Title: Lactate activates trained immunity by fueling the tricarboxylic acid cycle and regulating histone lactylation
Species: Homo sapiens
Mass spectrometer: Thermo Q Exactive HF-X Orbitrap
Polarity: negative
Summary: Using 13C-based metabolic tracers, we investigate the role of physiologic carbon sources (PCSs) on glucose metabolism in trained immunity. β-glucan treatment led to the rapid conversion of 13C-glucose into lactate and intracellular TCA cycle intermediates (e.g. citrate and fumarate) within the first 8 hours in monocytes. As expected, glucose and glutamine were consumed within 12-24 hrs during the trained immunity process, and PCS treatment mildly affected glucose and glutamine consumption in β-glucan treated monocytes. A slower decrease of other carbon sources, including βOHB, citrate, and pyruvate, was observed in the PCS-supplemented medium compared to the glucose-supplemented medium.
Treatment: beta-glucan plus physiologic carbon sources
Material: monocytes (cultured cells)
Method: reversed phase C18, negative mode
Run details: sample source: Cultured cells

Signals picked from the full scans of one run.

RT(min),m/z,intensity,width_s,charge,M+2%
1.75,208.935,5.7e4,24,-,-
1.75,78.959,1.9e4,57,-,-
1.76,240.871,7.6e4,37,-,-
1.76,94.981,7.0e4,4,-,-
1.76,262.129,3.1e4,17,1,-
1.76,449.024,2.2e4,21,1,-
1.77,151.026,9.4e4,13,-,-
1.77,234.872,4.5e4,38,-,-
1.77,218.963,2.7e4,37,-,-
1.77,194.049,5.1e4,10,-,-
1.77,119.036,3.8e4,14,-,-
1.77,236.988,1.5e4,37,-,-
1.79,237.871,4.5e4,39,-,-
1.79,392.088,3.3e4,24,-,-
1.79,267.065,3.0e4,11,-,-
1.80,130.087,2.1e5,13,-,-
1.80,75.009,1.6e5,17,-,-
1.80,246.044,1.2e5,19,1,4
1.80,309.112,2.6e4,27,-,-
1.80,197.958,1.3e4,7,-,-
1.80,276.931,1.1e4,33,-,-
1.81,112.052,1.5e5,6,-,-
1.81,280.049,3.0e4,22,1,-
1.81,270.975,2.1e4,25,-,-
1.81,214.949,1.9e4,31,-,-
1.82,325.107,1.2e5,39,1,5
1.82,94.981,7.5e4,3,-,-
1.82,101.024,4.9e4,19,-,-
1.82,198.954,3.3e4,35,-,-
1.82,145.051,1.9e4,2,-,-
1.82,174.041,1.0e4,47,-,-
1.83,273.145,5.4e4,18,1,-
1.83,397.031,2.9e4,42,-,-
1.84,122.025,6.4e4,31,-,-
1.85,94.981,7.5e4,3,-,-
1.85,210.932,2.2e4,25,-,-
1.85,171.066,1.5e4,10,-,-
1.88,231.044,2.1e4,15,-,-
1.88,216.033,1.3e4,21,-,-
1.88,542.143,2.3e4,14,-,-
1.88,202.108,1.9e4,18,-,-
1.89,303.050,2.1e5,20,1,31
1.89,230.013,2.0e4,6,-,-
1.90,330.069,1.3e5,11,1,3
1.90,543.139,9.1e4,17,1,5
1.90,365.050,4.5e4,36,-,-
1.90,204.034,3.7e4,6,-,-
1.90,619.108,1.7e4,11,-,-
1.90,365.091,1.3e4,19,-,-
1.90,118.904,1.5e5,1,-,-
1.90,94.981,7.2e4,2,-,-
1.91,162.894,1.6e5,2,-,-
1.91,160.897,1.6e5,2,-,-
1.91,145.051,1.8e4,12,-,-
1.93,112.052,1.5e5,9,-,-
1.93,161.046,3.5e4,30,-,-
1.93,135.030,2.4e4,13,-,-
1.94,172.958,2.2e5,41,-,-
1.94,136.035,7.7e4,2,-,-
1.95,92.025,4.0e4,2,-,-
1.95,163.897,1.6e4,11,-,-
1.96,94.981,8.1e4,10,-,-
1.96,267.064,4.3e4,12,-,-
1.96,324.798,2.1e4,8,-,-
1.96,326.795,1.7e4,8,-,-
1.96,322.801,1.6e4,7,-,-
1.96,336.859,1.4e4,8,-,-
1.96,119.908,2.5e4,11,-,-
1.96,297.948,1.8e4,10,-,-
1.96,334.862,1.1e4,12,-,-
1.97,166.888,2.7e4,10,-,-
1.98,164.891,2.5e5,8,-,-
1.98,130.087,1.6e5,34,-,-
1.98,267.080,6.1e4,9,-,-
1.98,88.040,5.7e4,9,-,-
1.98,92.025,4.6e4,5,1,-
1.98,136.028,2.8e4,10,-,-
1.98,226.891,2.2e4,11,-,-
1.98,295.951,1.6e4,10,-,-
1.98,325.032,1.3e4,8,-,-
1.98,266.776,1.2e4,8,-,-
1.98,166.984,1.2e4,10,-,-
1.98,151.051,1.0e4,12,-,-
2.00,428.977,9.0e4,10,1,97
2.01,267.101,1.1e4,5,-,-
2.02,96.970,6.6e4,4,-,-
2.02,222.897,5.9e4,11,1,102
2.02,432.971,2.8e4,11,-,-
2.02,135.034,1.4e4,5,-,-
2.02,357.069,1.1e4,24,-,-
2.03,112.052,1.4e5,5,-,-
2.04,268.071,1.1e5,13,-,-
2.04,136.035,1.0e5,4,-,-
2.04,161.900,1.8e4,10,-,-
2.04,125.036,1.6e4,13,-,-
2.05,75.009,1.6e5,19,1,-
2.05,146.939,8.7e4,26,-,-
2.05,96.970,6.5e4,2,-,-
2.05,145.051,2.0e4,4,-,-
2.05,803.238,1.7e4,8,1,18
2.05,134.050,1.3e4,8,-,-
2.06,535.153,2.5e5,9,-,-
2.06,557.137,2.5e4,25,-,-
2.06,589.073,1.2e4,22,-,-
2.09,536.157,4.9e4,9,1,-
2.10,116.072,5.2e4,27,-,-
2.10,330.069,1.1e5,5,1,-
2.10,208.028,1.3e4,3,-,-
2.12,94.981,7.9e4,6,-,-
2.13,303.050,1.3e5,7,1,30
2.13,145.051,1.5e4,5,-,-
2.14,413.003,2.0e4,11,-,-
2.14,392.088,2.0e4,9,-,-
2.15,135.031,1.5e5,4,-,-
2.15,335.061,3.0e4,10,1,-
2.15,449.024,2.1e4,8,-,-
2.15,336.076,1.4e4,5,-,-
2.15,208.028,1.3e4,5,-,-
2.15,190.054,6.5e4,3,-,-
2.15,131.071,2.6e4,16,-,-
2.15,214.949,1.6e4,13,-,-
2.17,121.030,4.7e4,116,-,-
2.17,224.912,2.9e4,10,-,-
2.17,220.918,9.4e4,10,1,95
2.17,126.031,3.6e4,134,-,-
2.17,550.164,2.2e4,8,-,-
2.17,167.056,1.7e4,28,-,-
2.17,103.004,1.1e4,10,-,-
2.18,198.954,3.4e4,24,-,-
2.18,236.060,2.1e4,10,-,-
2.19,318.061,1.2e4,7,-,-
2.20,190.054,1.1e5,2,-,-
2.20,208.935,6.1e4,45,-,-
2.20,210.932,2.3e4,25,-,-
2.20,245.060,1.1e4,7,-,-
2.21,118.904,1.5e5,3,-,-
2.21,216.033,2.6e4,6,-,-
2.21,145.051,1.8e4,3,-,-
2.21,270.975,1.7e4,19,-,-
2.21,288.986,1.3e4,19,-,-
2.22,204.034,5.5e4,14,-,-
2.22,96.970,6.5e4,12,-,-
2.24,172.958,2.7e5,13,-,-
2.24,124.007,1.2e5,11,1,-
2.24,190.054,1.2e5,4,-,-
2.24,173.958,2.9e4,29,-,-
2.24,232.028,1.2e4,7,-,-
2.24,330.919,9.8e3,14,-,-
2.25,118.904,9.2e4,4,-,-
2.27,336.898,2.1e4,15,-,-
2.27,194.911,1.3e4,9,-,-
2.28,124.007,1.3e5,16,-,-
2.28,122.025,6.2e4,4,-,-
2.28,203.050,2.4e4,11,-,-
2.28,232.925,1.6e4,19,-,-
2.28,169.062,1.1e4,10,-,-
2.29,172.958,2.7e5,21,-,-
2.29,94.981,8.9e4,16,-,-
2.29,151.026,7.3e4,7,-,-
2.29,154.947,6.5e4,20,-,-
2.29,112.986,6.4e4,11,-,-
2.29,258.921,2.0e4,58,-,-
2.29,112.937,1.5e4,20,-,-
2.29,304.914,1.3e4,13,-,-
2.29,156.937,1.3e4,8,-,-
2.29,146.939,8.0e4,40,-,-
2.30,174.956,2.8e5,21,-,-
2.30,212.916,1.3e4,17,-,-
2.31,112.052,1.3e5,4,-,-
2.31,218.963,3.4e4,23,-,-
2.31,238.095,2.9e4,17,-,-
2.33,240.911,3.5e4,17,-,-
2.33,278.070,1.3e4,11,-,-
2.33,151.026,6.8e4,6,-,-
2.33,192.913,1.9e4,9,-,-
2.34,246.044,1.4e5,6,1,4
2.34,145.051,1.7e4,11,-,-
2.35,135.031,3.1e4,2,-,-
2.36,174.023,6.2e4,10,1,-
2.36,116.929,1.6e4,94,-,-
2.36,239.087,1.5e4,17,-,-
2.36,236.005,1.4e4,6,-,-
2.37,350.055,3.7e4,11,1,-
2.37,251.078,1.8e4,5,-,-
2.37,305.054,1.2e4,6,-,-
2.37,507.058,1.1e4,6,-,-
2.38,662.158,3.1e4,4,1,-
2.38,164.836,1.1e4,11,-,-
2.38,368.066,1.1e4,12,-,-
2.39,429.081,4.3e4,6,1,-
2.39,81.278,1.0e4,6,-,-
2.39,428.085,1.0e4,6,-,-
2.39,276.931,2.2e4,78,-,-
2.41,190.054,2.7e5,6,1,5
2.43,148.044,1.0e4,7,-,-
2.44,309.112,1.7e5,4,1,4
2.44,145.051,1.8e4,4,-,-
2.44,112.052,1.5e5,3,-,-
2.44,147.045,1.2e5,3,-,-
2.44,151.026,8.0e4,4,-,-
